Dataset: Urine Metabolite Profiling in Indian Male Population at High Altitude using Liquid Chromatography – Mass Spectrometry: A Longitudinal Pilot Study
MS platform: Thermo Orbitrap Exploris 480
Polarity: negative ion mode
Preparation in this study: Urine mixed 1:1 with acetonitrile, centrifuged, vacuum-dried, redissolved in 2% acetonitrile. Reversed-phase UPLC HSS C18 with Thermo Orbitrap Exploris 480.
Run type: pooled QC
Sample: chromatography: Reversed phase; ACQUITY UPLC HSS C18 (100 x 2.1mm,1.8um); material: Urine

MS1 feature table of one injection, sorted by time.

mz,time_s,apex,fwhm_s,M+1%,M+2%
865.4048,420,6.7e6,6,-,-
441.1212,420,6.5e6,5,-,-
261.0431,420,5.9e6,5,-,-
745.3274,420,5.6e6,7,-,-
349.0588,420,5.4e6,5,-,-
420.1686,420,4.3e6,5,-,-
827.3321,420,4.2e6,5,-,-
535.3109,420,4.1e6,5,-,-
845.3781,420,3.1e6,19,-,-
261.0067,420,2.9e6,5,-,-
181.0865,420,2.7e6,9,-,-
843.3630,420,2.5e6,13,-,-
402.1579,421,1.5e7,5,-,-
325.1284,421,1.3e7,6,-,-
355.1023,421,9.1e6,4,-,-
193.0501,421,8.3e6,5,-,-
290.9994,421,8.2e6,5,-,-
509.2740,421,7.3e6,4,-,-
243.0768,421,6.9e6,4,-,-
284.1495,421,5.9e6,9,-,-
521.2588,421,5.9e6,5,-,-
757.2904,421,5.8e6,4,-,-
297.1335,421,4.6e6,13,-,-
289.0744,421,3.5e6,8,-,-
742.4001,422,1.4e7,4,-,-
281.1022,422,1.3e7,4,-,-
975.4776,422,1.3e7,4,-,-
823.3038,422,1.3e7,5,-,-
635.2536,422,1.2e7,6,-,-
398.1266,422,1.1e7,4,-,-
409.1491,422,7.7e6,8,22,-
859.3949,422,7.4e6,7,-,-
291.0900,422,6.2e6,10,-,-
318.1368,422,5.3e6,7,-,-
231.0325,422,5.0e6,8,-,-
547.2745,422,3.9e6,19,-,-
388.1422,422,3.8e6,7,-,-
516.2434,422,3.4e6,6,-,-
359.2064,422,2.7e6,7,-,-
693.2414,423,1.7e7,4,35,-
229.0351,423,1.7e7,35,-,-
973.4618,423,1.5e7,4,56,-
357.1544,423,1.3e7,5,-,-
271.1179,423,1.1e7,5,-,-
459.1496,423,8.5e6,5,-,-
857.3791,423,6.7e6,5,43,-
414.1215,423,6.4e6,5,-,-
277.0726,423,5.6e6,3,-,-
582.2000,423,4.4e6,9,-,-
518.2589,423,3.0e6,4,-,-
340.0849,423,2.8e6,4,-,-
441.1752,424,1.7e7,9,22,-
423.1107,424,1.4e7,7,21,-
255.1594,424,9.4e6,20,-,-
371.1336,424,8.8e6,6,-,-
253.1438,424,8.4e6,7,-,-
915.4574,424,7.6e6,4,-,-
415.1597,424,6.7e6,17,-,-
381.1366,424,6.5e6,4,-,-
221.0813,424,6.3e6,4,-,-
449.1077,424,5.7e6,4,-,-
293.1059,424,4.1e6,7,-,-
315.1441,424,3.9e6,15,-,-
302.1059,424,3.4e6,5,-,-
242.9961,424,3.0e6,9,-,-
847.3935,424,2.7e6,18,-,-
287.0587,425,1.2e7,10,-,-
391.1599,425,9.5e6,4,-,-
364.0485,425,6.9e6,5,-,-
799.3737,425,6.8e6,7,-,-
707.2573,425,6.6e6,4,-,-
821.3791,425,5.6e6,5,-,-
368.1160,425,5.5e6,7,-,-
263.1281,425,4.9e6,4,-,-
487.2173,425,4.6e6,17,-,-
536.2151,425,4.0e6,6,-,-
763.2820,425,4.0e6,5,-,-
469.1702,425,4.0e6,8,-,-
927.4199,425,3.5e6,9,-,-
368.0798,425,3.1e6,7,-,-
705.2957,426,1.1e7,3,-,-
725.2643,426,1.0e7,5,-,-
775.3373,426,9.9e6,4,-,-
629.3526,426,8.9e6,4,-,-
869.4153,426,8.3e6,4,-,-
299.1492,426,8.0e6,10,-,-
501.2330,426,6.9e6,16,-,-
568.2418,426,6.4e6,5,-,-
489.2327,426,4.9e6,8,-,-
229.5368,426,4.7e6,27,-,-
715.3164,426,3.9e6,8,-,-
831.3645,426,3.8e6,4,-,-
357.1002,426,2.9e6,8,-,-
397.1857,426,2.6e6,24,-,-
585.1632,426,2.6e6,12,-,-
211.0970,427,1.3e7,11,-,-
463.2537,427,1.2e7,5,-,-
389.2168,427,9.6e6,25,21,-
817.3845,427,9.4e6,4,-,-
371.1700,427,8.9e6,4,-,-
224.0612,427,8.4e6,23,-,-
729.2966,427,7.8e6,5,-,-
437.1440,427,7.6e6,7,-,-
443.1735,427,7.2e6,7,-,-
263.9731,427,7.2e6,4,-,-
167.1073,427,6.9e6,5,-,-
409.0951,427,6.7e6,5,-,-
401.2168,427,6.6e6,30,-,-
481.2066,427,4.7e6,6,-,-
624.3373,427,4.3e6,7,-,-
341.0691,427,4.2e6,4,-,-
293.1499,427,4.0e6,9,-,-
873.4099,427,2.8e6,7,-,-
801.3532,427,2.8e6,13,-,-
747.3427,427,2.7e6,7,-,-
486.2412,427,2.6e6,8,-,-
202.0255,427,2.5e6,7,-,-
359.1337,428,1.6e7,7,21,-
266.0849,428,1.2e7,4,-,-
377.2169,428,1.2e7,14,18,-
346.1319,428,8.0e6,8,-,-
771.3429,428,7.9e6,4,-,-
355.1388,428,7.6e6,7,-,-
338.0696,428,7.4e6,4,-,-
339.1438,428,7.3e6,15,-,-
353.1232,428,6.4e6,6,-,-
859.4315,428,6.0e6,3,-,-
815.3685,428,5.1e6,7,-,-
349.1856,428,4.7e6,16,-,-
301.2013,428,3.9e6,7,-,-
402.1757,428,3.9e6,5,-,-
423.1415,428,3.6e6,4,-,-
359.0796,428,3.4e6,6,-,-
499.2171,428,3.1e6,25,-,-
293.1386,428,2.8e6,6,-,-
504.2519,428,2.7e6,21,-,-
391.1961,429,1.6e7,17,25,-
397.1128,429,1.2e7,5,-,-
359.1701,429,1.1e7,5,-,-
319.1390,429,1.1e7,6,-,-
327.0899,429,7.7e6,6,-,-
301.1648,429,6.9e6,14,-,-
533.2954,429,6.9e6,12,31,-
527.2848,429,6.3e6,4,-,-
234.1129,429,5.6e6,4,-,-
354.1369,429,4.7e6,4,-,-
399.2012,429,3.8e6,20,-,-
415.2324,429,3.7e6,31,-,-
435.2586,429,2.9e6,7,-,-
311.1492,430,1.7e7,6,22,-
372.1475,430,1.4e7,6,-,-
403.1961,430,1.2e7,15,23,-
267.0900,430,1.1e7,5,-,-
485.2378,430,9.6e6,15,-,-
571.1476,430,9.1e6,10,29,-
295.1655,430,8.9e6,6,-,-
259.1543,430,6.7e6,7,-,-
387.1831,430,5.5e6,10,-,-
271.0638,430,5.2e6,8,-,-
345.0639,430,5.1e6,5,-,-
439.1056,430,4.5e6,5,-,-
367.1751,430,4.0e6,10,-,-
613.1579,430,3.9e6,5,-,-
464.3005,430,3.4e6,9,-,-
131.0347,430,2.6e6,63,-,-
209.1177,430,2.5e6,8,-,-
525.2691,432,1.7e7,4,23,-
283.1655,432,1.5e7,5,-,-
475.1961,432,1.3e7,6,36,-
471.2221,432,1.2e7,5,-,-
819.3424,432,1.1e7,6,-,-
309.1448,432,1.1e7,4,-,-
503.2484,432,1.1e7,12,-,-
430.1787,432,8.2e6,10,22,-
270.0798,432,7.9e6,4,-,-
727.2805,432,7.9e6,8,-,-
643.3681,432,7.2e6,6,50,-
657.2746,432,6.5e6,4,-,-
374.1630,432,6.4e6,6,-,-
473.2379,432,5.7e6,10,-,-
289.1649,432,5.3e6,7,-,-
640.3320,432,5.3e6,7,-,-
765.2958,432,3.4e6,9,-,-
773.3219,432,3.3e6,9,-,-
753.2955,432,2.8e6,9,-,-
545.2589,432,2.8e6,16,-,-
113.0243,433,2.0e7,23,-,-
163.0760,433,1.7e7,5,-,-
681.2388,433,1.5e7,5,44,-
523.2533,433,1.3e7,4,-,-
751.3163,433,1.2e7,4,-,-
373.1495,433,1.0e7,5,-,-
295.1543,433,1.0e7,6,-,-
319.0484,433,7.6e6,4,-,-
385.1854,433,7.4e6,6,-,-
223.0064,433,6.0e6,4,-,-
569.1317,433,5.7e6,10,-,-
671.2542,433,5.1e6,4,-,-
530.2954,433,4.8e6,7,-,-
281.0117,433,4.8e6,4,-,-
